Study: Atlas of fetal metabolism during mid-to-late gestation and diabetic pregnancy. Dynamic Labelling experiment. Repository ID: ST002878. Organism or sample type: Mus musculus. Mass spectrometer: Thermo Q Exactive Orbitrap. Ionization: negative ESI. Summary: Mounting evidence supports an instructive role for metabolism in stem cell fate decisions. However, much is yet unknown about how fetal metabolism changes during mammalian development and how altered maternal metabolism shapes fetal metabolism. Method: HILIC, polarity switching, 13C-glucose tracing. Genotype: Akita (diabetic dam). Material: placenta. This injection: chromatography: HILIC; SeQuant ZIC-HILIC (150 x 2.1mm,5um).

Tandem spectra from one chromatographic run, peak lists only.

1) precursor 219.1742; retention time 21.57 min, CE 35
- 53.9775;0.01
- 146.0813;0.01
- 219.1742;1.00

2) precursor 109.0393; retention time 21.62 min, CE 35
- 65.9972;0.06
- 67.0173;0.07
- 67.0286;0.04
- 68.0127;1.00
- 69.0441;0.05
- 83.0485;0.12
- 89.9484;0.05
- 96.0313;0.06

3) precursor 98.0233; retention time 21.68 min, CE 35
- 68.0127;0.02
- 68.9944;0.02
- 70.0284;0.02
- 80.0238;0.01
- 98.0233;1.00

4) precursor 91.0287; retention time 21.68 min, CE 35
- 50.0021;0.01
- 64.0179;0.05
- 65.0131;0.11
- 74.9893;0.31
- 75.9606;0.04
- 91.0286;1.00

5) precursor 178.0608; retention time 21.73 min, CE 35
- 67.0286;0.72
- 76.8742;0.51
- 82.0397;1.00
- 83.0237;0.64
- 95.0238;0.86
- 109.0392;0.62
- 110.0347;0.64
- 127.1135;0.68
- 136.0490;0.60
- 137.0345;0.63
- 137.0452;0.78
- 152.0452;0.76

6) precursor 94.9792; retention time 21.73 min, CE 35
- 76.9685;1.00
- 94.9792;0.39

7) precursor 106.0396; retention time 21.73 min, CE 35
- 64.0178;0.10
- 65.0131;0.19
- 65.9971;0.02
- 79.0286;0.01
- 106.0396;1.00

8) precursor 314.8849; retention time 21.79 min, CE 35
- 271.0489;0.03
- 274.8922;0.12
- 296.8740;0.95
- 314.8841;1.00

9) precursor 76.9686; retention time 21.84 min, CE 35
- 58.9705;0.03
- 59.9659;0.01
- 59.9839;0.04
- 76.9686;1.00

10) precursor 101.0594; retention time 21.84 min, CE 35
- 53.0576;0.57
- 59.0126;1.00
- 68.1929;0.60
- 69.1811;0.67
- 69.4583;0.68
- 70.3861;0.66
- 75.0538;0.70
- 85.3734;0.75
- 87.6855;0.77
- 94.5604;0.69
- 96.2783;0.67

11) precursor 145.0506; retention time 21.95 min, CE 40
- 65.0131;0.91
- 65.9970;0.47
- 67.0286;0.41
- 68.0127;0.14
- 79.0287;0.14
- 81.0438;0.17
- 82.0394;0.27
- 87.0073;0.31
- 89.0130;0.17
- 91.0289;0.33
- 105.0442;0.65
- 106.0397;1.00
- 107.0238;0.19
- 118.0398;0.26
- 119.0234;0.22
- 120.0187;0.39
- 120.0551;0.38
- 121.0392;0.66

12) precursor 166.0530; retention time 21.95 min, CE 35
- 68.9941;0.01
- 79.9558;0.40
- 80.9637;0.03
- 166.0529;1.00

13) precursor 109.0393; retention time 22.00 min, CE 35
- 58.0281;0.05
- 65.9970;0.10
- 67.0175;0.04
- 67.0286;0.14
- 68.0127;1.00
- 70.0283;0.05
- 83.0235;0.05
- 83.0488;0.08
- 84.0078;0.04
- 102.8951;0.05

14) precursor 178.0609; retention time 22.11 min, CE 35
- 65.9968;0.57
- 82.0393;0.70
- 95.0235;0.66
- 109.0395;1.00
- 112.9749;0.48
- 136.0501;0.71
- 137.0443;0.56
- 152.0445;0.78

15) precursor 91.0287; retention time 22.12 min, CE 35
- 50.0021;0.01
- 64.0179;0.05
- 65.0130;0.12
- 74.9893;0.30
- 75.9607;0.06
- 91.0287;1.00

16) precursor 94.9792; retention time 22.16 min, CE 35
- 58.9705;0.03
- 76.9685;1.00
- 94.9792;0.42

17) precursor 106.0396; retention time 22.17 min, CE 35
- 64.0178;0.10
- 65.0130;0.21
- 65.9971;0.03
- 79.0286;0.01
- 106.0396;1.00

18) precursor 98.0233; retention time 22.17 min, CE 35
- 66.0081;0.01
- 68.0126;0.02
- 68.0242;0.01
- 68.9943;0.01
- 70.0284;0.03
- 71.0123;0.01
- 80.0127;0.01
- 80.0240;0.01
- 98.0233;1.00

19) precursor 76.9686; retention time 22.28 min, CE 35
- 58.9705;0.03
- 59.9838;0.04
- 76.9686;1.00

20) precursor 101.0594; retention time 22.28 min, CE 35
- 56.9944;0.11
- 60.9916;0.07
- 73.0278;0.01
- 83.0237;0.01
- 86.8903;0.01
- 101.0593;1.00

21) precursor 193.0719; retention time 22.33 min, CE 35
- 55.9791;0.06
- 68.8782;0.07
- 78.1072;0.08
- 130.9909;0.11
- 133.0345;0.09
- 136.9473;0.07
- 154.9583;1.00
- 154.9701;0.17
- 163.8649;0.07
- 176.8940;0.96
- 176.9277;0.46
- 176.9406;0.26

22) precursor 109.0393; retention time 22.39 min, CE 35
- 58.0284;0.04
- 65.9969;0.08
- 67.0285;0.12
- 68.0127;1.00
- 83.0235;0.08
- 83.0491;0.04
- 98.1157;0.04

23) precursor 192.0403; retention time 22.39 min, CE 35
- 88.9173;0.52
- 93.0330;1.00
- 106.0392;0.56
- 137.0221;0.95

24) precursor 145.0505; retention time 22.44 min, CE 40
- 61.9870;0.14
- 64.0176;0.14
- 65.0130;1.00
- 65.9970;0.49
- 67.0286;0.25
- 68.0127;0.21
- 77.0133;0.13
- 81.0441;0.23
- 82.0395;0.20
- 85.0277;0.14
- 90.0082;0.18
- 91.0285;0.30
- 105.0442;0.83
- 106.0394;0.76
- 120.0185;0.43
- 120.0450;0.12
- 120.0551;0.49
- 121.0393;0.58
- 122.9358;0.13

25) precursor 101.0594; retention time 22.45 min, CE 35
- 57.0329;0.65
- 59.0123;1.00
- 87.4138;0.67

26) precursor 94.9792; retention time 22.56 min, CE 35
- 76.9686;1.00
- 94.9792;0.40

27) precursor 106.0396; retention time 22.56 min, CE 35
- 64.0178;0.09
- 65.0131;0.20
- 65.9971;0.03
- 79.0287;0.02
- 106.0396;1.00

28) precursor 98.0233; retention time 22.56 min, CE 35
- 66.0083;0.01
- 68.9943;0.01
- 70.0283;0.03
- 80.0128;0.01
- 86.9822;0.01
- 98.0233;1.00

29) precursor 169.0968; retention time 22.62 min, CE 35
- 50.9578;0.02
- 68.9756;0.03
- 71.0123;0.10
- 82.0284;0.03
- 98.0231;0.04
- 125.0955;0.08
- 142.0394;0.06
- 150.9689;0.08
- 156.8299;0.03
- 169.0968;1.00

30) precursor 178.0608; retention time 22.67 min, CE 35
- 56.9944;0.34
- 68.0128;0.52
- 82.0395;1.00
- 83.0240;0.44
- 94.9917;0.56
- 97.0394;0.63
- 108.0548;0.45
- 109.0395;0.75
- 134.9722;0.50
- 136.0499;0.92
- 137.0341;0.75
- 143.9501;0.45
- 152.0453;0.92

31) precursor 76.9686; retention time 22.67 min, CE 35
- 58.9705;0.02
- 59.9658;0.01
- 59.9838;0.05
- 76.9685;1.00

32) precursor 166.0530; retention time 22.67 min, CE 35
- 51.0125;0.07
- 65.0066;0.07
- 71.0126;0.14
- 72.9913;0.09
- 81.9517;1.00
- 81.9597;0.18
- 82.9593;0.07
- 85.0391;0.10
- 96.0079;0.09
- 97.0394;0.10
- 110.0228;0.12
- 111.0176;0.12
- 125.0340;0.11
- 139.8891;0.09
- 141.0288;0.19
- 150.9694;0.11
- 153.0052;0.16

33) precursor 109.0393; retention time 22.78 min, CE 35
- 65.9970;0.05
- 67.0287;0.08
- 68.0127;1.00
- 83.0234;0.08
- 83.0489;0.07

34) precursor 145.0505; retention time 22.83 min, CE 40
- 65.0130;1.00
- 65.9971;0.51
- 67.0286;0.30
- 68.0126;0.19
- 79.0288;0.15
- 81.0442;0.17
- 82.0395;0.28
- 87.0077;0.16
- 91.0286;0.31
- 105.0443;0.50
- 106.0395;0.99
- 107.0237;0.13
- 118.0397;0.20
- 119.0235;0.17
- 119.0603;0.11
- 120.0186;0.24
- 120.0549;0.34
- 121.0394;0.50
- 140.8736;0.13

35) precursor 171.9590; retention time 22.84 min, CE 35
- 65.0129;0.03
- 65.9944;0.18
- 94.9794;0.03
- 106.0398;0.07
- 130.0396;0.06
- 131.0350;0.03
- 145.0394;0.07
- 145.0507;0.08
- 146.0338;0.03
- 154.9459;1.00
- 154.9583;0.30

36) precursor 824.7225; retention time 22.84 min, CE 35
- 74.0113;0.07
- 91.9286;0.07
- 188.9380;0.57
- 206.9489;0.29
- 257.2659;0.10
- 290.1916;0.08
- 294.9024;0.09
- 312.9153;0.10
- 400.8670;0.29
- 506.8317;0.40
- 592.7626;0.09
- 612.7949;1.00
- 686.6882;0.09
- 718.7595;0.19

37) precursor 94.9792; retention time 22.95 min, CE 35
- 76.9685;1.00
- 94.9791;0.33

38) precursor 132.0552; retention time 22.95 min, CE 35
- 64.0177;0.08
- 65.0130;0.92
- 65.9969;0.36
- 66.0081;0.07
- 67.0287;0.22
- 68.0239;0.13
- 68.0320;0.13
- 79.0291;0.08
- 80.9636;0.11
- 81.0444;0.10
- 82.0395;0.22
- 85.0876;0.08
- 91.0287;1.00
- 92.0126;0.21
- 92.0239;0.33
- 92.0320;0.25
- 105.0442;0.14
- 106.0284;0.13
- 106.0395;0.81
- 106.0465;0.11
- 107.0237;0.46
- 115.9192;0.87

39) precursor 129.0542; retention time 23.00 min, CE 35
- 58.9924;0.97
- 59.0124;0.18
- 65.0130;0.34
- 68.9943;1.00
- 83.0487;0.11
- 85.0275;0.12
- 85.0643;0.08
- 89.0132;0.13
- 94.9349;0.08
- 129.0544;0.32

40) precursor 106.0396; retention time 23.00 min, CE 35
- 64.0178;0.09
- 65.0131;0.17
- 65.9970;0.01
- 79.0285;0.01
- 87.9237;0.01
- 106.0396;1.00

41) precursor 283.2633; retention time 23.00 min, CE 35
- 283.2631;1.00
- 283.3276;0.01

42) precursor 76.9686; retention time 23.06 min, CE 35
- 58.9705;0.01
- 59.9658;0.01
- 76.9685;1.00

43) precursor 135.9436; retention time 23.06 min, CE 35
- 109.9405;1.00
- 135.9435;0.67

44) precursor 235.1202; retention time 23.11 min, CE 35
- 121.0390;0.10
- 123.0546;0.01
- 176.9405;0.01
- 177.0906;0.29
- 178.0972;0.01
- 179.1179;0.04
- 190.0977;0.02
- 194.9502;0.07
- 207.1376;0.09
- 216.1010;0.02
- 217.0848;0.04
- 217.1089;0.06
- 218.0733;0.01
- 218.0937;0.23
- 220.0973;0.06
- 220.1457;0.17
- 235.1194;1.00

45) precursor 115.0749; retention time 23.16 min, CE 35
- 56.9942;0.04
- 59.9837;0.09
- 61.9467;0.04
- 71.0123;0.22
- 71.0488;0.22
- 73.0389;0.04
- 92.9346;0.04
- 99.9243;0.04
- 115.0748;1.00

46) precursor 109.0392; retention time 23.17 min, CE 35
- 50.3821;0.66
- 53.3263;0.66
- 65.8274;0.65
- 68.0126;0.84
- 74.2998;0.72
- 75.4530;0.77
- 91.0985;0.67
- 91.1739;1.00

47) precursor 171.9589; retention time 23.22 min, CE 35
- 65.9947;0.74
- 154.9458;1.00
- 154.9583;0.99

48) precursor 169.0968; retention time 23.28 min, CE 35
- 51.9267;0.03
- 58.0022;0.02
- 71.0123;0.09
- 125.0955;0.08
- 169.0969;1.00

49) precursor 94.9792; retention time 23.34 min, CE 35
- 76.9685;1.00
- 94.9792;0.46

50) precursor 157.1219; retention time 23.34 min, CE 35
- 65.0130;0.03
- 91.0673;0.01
- 94.9916;0.05
- 113.0593;0.08
- 113.0952;0.02
- 115.0288;0.02
- 130.0393;0.05
- 134.9715;0.12
- 157.1220;1.00

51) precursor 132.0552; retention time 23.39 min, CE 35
- 61.0558;0.04
- 65.0128;0.07
- 67.0285;0.05
- 68.9940;0.07
- 80.9638;0.05
- 91.0212;0.04
- 91.0288;0.07
- 106.0399;0.10
- 115.9192;1.00
- 116.9196;0.07

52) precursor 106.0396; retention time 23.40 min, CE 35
- 64.0179;0.10
- 65.0131;0.14
- 80.0851;0.01
- 84.1083;0.01
- 106.0396;1.00

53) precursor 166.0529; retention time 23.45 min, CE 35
- 79.9558;0.39
- 80.9638;0.03
- 166.0529;1.00

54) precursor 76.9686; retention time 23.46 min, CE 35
- 58.9705;0.01
- 59.9659;0.01
- 76.9685;1.00

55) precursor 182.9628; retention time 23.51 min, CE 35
- 74.0025;0.18
- 112.9595;1.00
- 156.0551;0.20

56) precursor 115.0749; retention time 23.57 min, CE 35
- 59.0123;0.04
- 59.9838;0.07
- 71.0124;0.25
- 71.0486;0.16
- 89.0124;0.04
- 90.9369;0.04
- 94.0618;0.03
- 99.9243;0.14
- 115.0748;1.00

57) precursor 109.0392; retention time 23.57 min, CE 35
- 68.0126;0.27
- 77.4815;0.26
- 83.0489;0.35
- 86.4372;0.23
- 91.1738;1.00

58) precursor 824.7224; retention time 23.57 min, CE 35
- 90.0128;0.11
- 152.9437;0.12
- 247.8728;0.12
- 373.0518;0.13
- 400.4888;0.12
- 400.8656;0.18
- 500.4000;0.12
- 506.8309;0.52
- 604.7294;0.14
- 605.5812;0.14
- 612.7956;1.00
- 718.7574;0.23
- 821.3194;0.13

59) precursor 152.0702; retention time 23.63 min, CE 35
- 79.9559;0.93
- 80.9635;0.79
- 122.0357;0.96
- 135.0190;0.33
- 152.0704;1.00

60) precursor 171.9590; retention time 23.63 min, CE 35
- 65.9947;1.00
- 81.9848;0.13
- 86.0236;0.14
- 154.9458;0.78
- 154.9583;0.60
- 165.8402;0.15
